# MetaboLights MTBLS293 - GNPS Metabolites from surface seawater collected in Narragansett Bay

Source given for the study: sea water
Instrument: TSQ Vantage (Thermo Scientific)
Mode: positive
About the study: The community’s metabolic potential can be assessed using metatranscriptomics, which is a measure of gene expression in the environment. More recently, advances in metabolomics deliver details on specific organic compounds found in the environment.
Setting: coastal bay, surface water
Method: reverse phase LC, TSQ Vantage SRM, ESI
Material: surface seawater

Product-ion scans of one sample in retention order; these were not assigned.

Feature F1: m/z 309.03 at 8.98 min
strong (>30%): 291.18 267.91 263.00
medium (5-30%): 265.17 267.15 273.18 165.07 226.93 272.29 291.95 251.17 193.10 145.06 271.19

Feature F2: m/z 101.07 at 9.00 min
strong (>30%): 59.96
medium (5-30%): 58.81 83.01 72.89 84.06
weak (<5%): 74.03

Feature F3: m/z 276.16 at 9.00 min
strong (>30%): 234.80
medium (5-30%): 258.97 258.05 276.41 234.20 259.89 270.28 252.70 266.95 261.39 255.72 240.19 264.06 229.81

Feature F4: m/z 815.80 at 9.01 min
strong (>30%): 541.22 526.47 806.78 684.21 650.43 797.54 718.50 583.05 771.28 769.42
medium (5-30%): 657.67 455.21 349.96

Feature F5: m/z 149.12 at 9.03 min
strong (>30%): 72.93 128.45 130.93 117.00 149.09 102.90
medium (5-30%): 120.97 127.83 139.56 137.23 58.89
weak (<5%): 141.99 107.19 104.01

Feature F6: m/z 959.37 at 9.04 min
strong (>30%): 959.12 939.77 853.57
medium (5-30%): 927.05 827.65 879.20 610.16 869.40 750.56 838.15 685.32 593.36 741.46
weak (<5%): 683.28

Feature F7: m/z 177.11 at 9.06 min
strong (>30%): 148.92 130.88 168.05 159.03
medium (5-30%): 177.02 135.11 135.98 160.14 132.96 101.01 150.06 142.80 123.91
weak (<5%): 122.05

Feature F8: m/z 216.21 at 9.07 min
strong (>30%): 174.83 197.95 215.95 206.60 199.11 171.07
medium (5-30%): 173.84 169.90 83.24 195.14 207.57 196.06 188.92 163.20

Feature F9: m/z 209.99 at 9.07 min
strong (>30%): 168.81 210.02
medium (5-30%): 192.99 194.05 154.04 192.03 182.15 173.87 173.25 200.99
weak (<5%): 127.29 189.56 197.76 94.84

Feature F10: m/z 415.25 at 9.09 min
strong (>30%): 132.96 177.01 327.12 221.06 371.27
medium (5-30%): 397.05 265.06 309.28 352.96 283.17 220.56 239.28
weak (<5%): 131.00 308.76

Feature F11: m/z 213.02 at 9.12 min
strong (>30%): 166.80 194.97 118.96 93.86 213.09
medium (5-30%): 196.14 181.02 171.86 184.98 170.03 87.98 119.94 177.00 95.11

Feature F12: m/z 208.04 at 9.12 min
strong (>30%): 166.83
medium (5-30%): 149.12 184.92 190.97 208.14 190.08 178.65 163.85 186.82 187.69
weak (<5%): 183.83 148.06 118.86 121.98

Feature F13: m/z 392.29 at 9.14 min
strong (>30%): 148.97 149.98 280.07
medium (5-30%): 167.02 260.76 278.81 261.47 168.00
weak (<5%): 382.75 374.30 347.00

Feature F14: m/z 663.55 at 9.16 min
strong (>30%): 654.97 516.17 539.92 645.92 520.62 653.84
medium (5-30%): 442.24 532.05 345.04 619.08 625.36 496.26 589.69 566.39

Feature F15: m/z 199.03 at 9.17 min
strong (>30%): 199.12 157.94 96.99 82.91 94.97 121.00 80.92 106.92
medium (5-30%): 92.95 68.90 113.98 180.99 100.00 110.91

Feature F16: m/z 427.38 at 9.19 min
strong (>30%): 269.05 287.00 128.90
medium (5-30%): 391.13 305.31 317.33 367.45 251.28 419.41 399.16 378.22 383.28 408.92
weak (<5%): 386.12

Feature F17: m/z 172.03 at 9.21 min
strong (>30%): 154.92 88.95 172.05
medium (5-30%): 125.86 89.92 154.01 71.90 130.87 129.02
weak (<5%): 151.46

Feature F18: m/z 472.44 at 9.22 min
strong (>30%): 425.93 426.83 431.02 466.48 455.19 462.71 463.47 341.04 458.32 419.09
medium (5-30%): 295.06 454.05 336.21 200.23

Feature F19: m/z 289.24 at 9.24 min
strong (>30%): 270.90 247.90 243.15 207.12 273.51 144.96 289.15
medium (5-30%): 264.73 236.64 228.95 261.28 199.10 251.18 175.09

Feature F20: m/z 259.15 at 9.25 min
strong (>30%): 259.11 217.88 241.06
medium (5-30%): 213.00 235.75 230.97 214.11 85.88 164.87 216.76 223.08 229.22 198.07
weak (<5%): 178.90

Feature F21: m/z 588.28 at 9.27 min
strong (>30%): 552.90 578.88 456.00 466.07 391.14 556.05 530.31 547.03 535.38 570.03 470.64
medium (5-30%): 551.92 453.41 472.22

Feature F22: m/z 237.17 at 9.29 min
strong (>30%): 219.10 102.97 160.95 236.96 179.05
medium (5-30%): 116.91 194.21 120.87 194.98 193.04 195.88 191.00 227.95 218.56

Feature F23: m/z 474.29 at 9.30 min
strong (>30%): 429.15
medium (5-30%): 411.21 456.13 342.08 261.01 430.72 413.07
weak (<5%): 243.13 262.21 464.99 457.06 382.85 325.09 279.22

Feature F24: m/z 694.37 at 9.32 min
strong (>30%): 676.29 360.26 378.14 473.34
medium (5-30%): 342.09 662.82 664.43 217.12 445.12 387.15 443.16 677.14 580.95 257.92

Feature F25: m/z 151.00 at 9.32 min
strong (>30%): 130.15 109.85
medium (5-30%): 88.91 133.02 138.93 123.05 150.96
weak (<5%): 129.38 106.86

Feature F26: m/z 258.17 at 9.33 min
strong (>30%): 213.10 240.03 240.92 216.95
medium (5-30%): 223.15 239.22 197.84 171.20 236.98 212.15 234.93 230.05 222.32 221.58

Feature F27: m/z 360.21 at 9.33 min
strong (>30%): 229.03
medium (5-30%): 342.04 343.05 201.03 319.07 307.30 248.37
weak (<5%): 350.89 315.23 313.99

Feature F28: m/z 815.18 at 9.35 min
strong (>30%): 815.30
medium (5-30%): 697.34 708.64 770.56 717.78 769.26 599.17 797.53 568.08 552.58 466.08 556.14 701.54 518.36

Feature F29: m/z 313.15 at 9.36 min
strong (>30%): 119.89
medium (5-30%): 165.91 267.08
weak (<5%): 295.07

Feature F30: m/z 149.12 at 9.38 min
strong (>30%): 72.87 148.96 130.87 116.99
medium (5-30%): 120.94 128.33 136.89 58.81
weak (<5%): 92.99 137.56

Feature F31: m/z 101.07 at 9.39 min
strong (>30%): 59.89 58.83
medium (5-30%): 82.96 92.01 84.07

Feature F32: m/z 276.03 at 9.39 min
strong (>30%): 234.90 258.21
medium (5-30%): 258.98 240.86 257.20 183.00 231.22 218.03 230.22
weak (<5%): 267.29 239.87 192.33 146.99 233.16

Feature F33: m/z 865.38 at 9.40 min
strong (>30%): 865.56 472.18 665.40 751.23 699.55 799.42 750.26 376.82 734.40
medium (5-30%): 666.33 313.96 846.95
weak (<5%): 536.08

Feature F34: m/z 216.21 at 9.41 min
strong (>30%): 197.89 174.82 199.18 215.91
medium (5-30%): 171.01 188.06 132.12 173.96 198.43
weak (<5%): 180.74 161.03 129.84 110.14 172.16

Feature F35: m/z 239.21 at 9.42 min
strong (>30%): 220.94 196.94
medium (5-30%): 239.01 203.07 177.09 222.02 163.04 197.89 132.90 179.12 193.17 88.86 194.15 230.06

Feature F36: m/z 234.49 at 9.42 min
strong (>30%): 179.01
medium (5-30%): 193.82 234.20 217.01 193.00 188.97 178.12 216.25 121.21
weak (<5%): 197.74 211.40 192.15

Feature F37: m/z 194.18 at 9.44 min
strong (>30%): 152.87
medium (5-30%): 134.95 194.10 166.00 175.88 151.90 176.84 148.98
weak (<5%): 151.09 138.03 170.86 131.98 148.05

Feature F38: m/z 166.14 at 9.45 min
strong (>30%): 119.97
medium (5-30%): 149.06 124.94 147.91 166.09 124.02

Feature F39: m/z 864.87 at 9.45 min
strong (>30%): 864.71 514.96 472.49 263.32 333.01 620.36 545.20
medium (5-30%): 365.95 727.96 730.37 462.53 636.46 855.25

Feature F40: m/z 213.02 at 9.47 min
strong (>30%): 166.88 195.05 118.94 93.97
medium (5-30%): 87.89 213.18 171.90 169.97 201.04 94.91 196.14 153.00 163.07 194.09

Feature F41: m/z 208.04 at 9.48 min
strong (>30%): 166.83
medium (5-30%): 190.20 184.89 207.98 148.97 163.11 188.98 148.18 180.20 189.69 195.66 151.97 165.08 199.02

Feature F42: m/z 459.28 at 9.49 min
strong (>30%): 371.20 176.98 133.01 415.21 353.07 264.97 309.12
medium (5-30%): 327.21 446.88 221.09 441.16 443.71 175.15 450.03

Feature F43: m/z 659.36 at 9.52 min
strong (>30%): 469.13 356.13 526.37 451.04
medium (5-30%): 641.05 508.20 417.29 413.27 641.58 444.31 510.42 242.98 516.43 623.03

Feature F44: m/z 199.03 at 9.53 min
strong (>30%): 199.12 157.89 97.01 82.93 106.95 80.90 68.89
medium (5-30%): 93.01 110.98 94.99 181.02 120.89 113.96 128.13

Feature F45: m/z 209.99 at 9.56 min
strong (>30%): 168.88 192.91 191.98 210.15 154.17
medium (5-30%): 194.23 173.67 168.05 191.12 151.09 142.28 152.14 181.97 84.94

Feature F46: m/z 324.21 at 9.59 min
strong (>30%): 269.11 268.17
medium (5-30%): 307.22 279.03 288.88 280.07 283.91 145.01
weak (<5%): 237.24 262.08 292.94

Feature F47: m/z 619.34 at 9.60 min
strong (>30%): 350.27
medium (5-30%): 349.75 552.39 488.20 553.34 446.95 576.32 562.42 560.55 575.25 583.15 413.06 572.80 351.34

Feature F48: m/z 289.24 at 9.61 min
strong (>30%): 271.14 247.90
medium (5-30%): 242.79 289.12 202.57 220.88 145.05 229.91 271.95 257.04 90.90 201.88
weak (<5%): 186.00 89.12

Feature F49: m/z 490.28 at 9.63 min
strong (>30%): 473.13
medium (5-30%): 455.07 472.11 484.78
weak (<5%): 417.03 395.37

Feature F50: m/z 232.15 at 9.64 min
strong (>30%): 214.08
medium (5-30%): 174.22 191.01 208.66 196.02
weak (<5%): 146.20 186.10 232.22 204.06

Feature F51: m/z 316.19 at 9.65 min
strong (>30%): 150.10 269.08 316.19 231.04 298.12 229.19 189.07
medium (5-30%): 240.90 187.15 160.94 122.96 288.12 281.16 271.09

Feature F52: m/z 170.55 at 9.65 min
strong (>30%): 88.92
medium (5-30%): 71.89 152.11
weak (<5%): 153.02

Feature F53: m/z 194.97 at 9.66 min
strong (>30%): 153.87
medium (5-30%): 134.97 176.93 137.98 194.95 132.94
weak (<5%): 135.98 88.97 152.82

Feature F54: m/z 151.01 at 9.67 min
strong (>30%): 130.35 129.84 109.86
medium (5-30%): 88.92 122.93 133.04 139.21 138.56 150.86 133.97
weak (<5%): 107.00 132.44 108.88 127.84

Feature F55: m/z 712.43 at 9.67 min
strong (>30%): 486.22 623.18
medium (5-30%): 703.86 485.54 581.05 694.17 481.42 534.25
weak (<5%): 675.82 397.28 604.24 650.17 636.00

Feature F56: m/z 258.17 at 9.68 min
strong (>30%): 237.49 240.17 217.09 241.03 212.94 211.95 171.14 199.24 107.04
medium (5-30%): 258.30 231.41 235.81 176.02 200.11

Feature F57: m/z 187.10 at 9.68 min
strong (>30%): 168.99 145.76
medium (5-30%): 142.96 114.97 88.00 130.02 124.86 186.77 159.14 96.92 166.12
weak (<5%): 140.97 129.10

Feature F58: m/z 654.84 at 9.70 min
strong (>30%): 575.06 623.88 327.20 637.06 609.77 636.20
medium (5-30%): 353.09 377.37 549.34 419.03 563.39 280.89 301.22 409.25

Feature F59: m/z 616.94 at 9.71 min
strong (>30%): 595.12 593.88 599.29 467.15 486.36 457.37 485.25 598.43 533.00 438.55 510.98 597.92 544.99 535.26

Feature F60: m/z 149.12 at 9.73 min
strong (>30%): 130.98 149.07 72.90 128.09 116.89
medium (5-30%): 137.29 120.99 107.92 145.62 58.91 103.91
weak (<5%): 98.94 134.31 131.57
